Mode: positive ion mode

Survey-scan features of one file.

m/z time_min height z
176.139 8.87 8.7e4 -
211.019 8.87 6.7e4 -
91.058 8.87 5.4e4 -
306.082 8.87 4.3e4 -
314.108 8.87 4.2e4 -
232.043 8.90 4.2e5 -
688.113 8.90 2.4e5 1
237.108 8.90 2.1e5 -
296.097 8.90 1.9e5 -
230.006 8.90 5.5e4 -
233.113 8.90 5.4e4 -
329.145 8.92 3.9e5 -
177.051 8.92 2.1e5 -
309.129 8.92 8.3e4 -
74.014 8.92 5.9e4 -
194.102 8.92 5.6e4 -
220.075 8.95 2.0e5 -
255.008 8.95 8.8e4 -
75.055 8.95 6.8e4 -
174.998 8.95 6.3e4 -
411.105 8.95 6.0e4 -
210.080 8.95 4.5e4 -
349.087 8.95 4.3e4 -
171.138 8.97 6.1e4 -
432.055 8.97 5.4e4 -
205.130 9.02 3.0e5 -
154.100 9.02 1.7e5 -
336.151 9.02 1.5e5 -
267.107 9.02 5.6e4 -
146.165 9.05 4.2e5 -
191.040 9.05 3.5e5 -
315.115 9.05 1.7e5 -
164.067 9.05 1.5e5 -
225.054 9.05 9.0e4 -
230.113 9.05 5.8e4 -
358.164 9.07 2.8e5 -
123.040 9.07 2.1e5 -
370.052 9.07 2.1e5 -
152.032 9.07 1.9e5 -
130.059 9.07 1.4e5 -
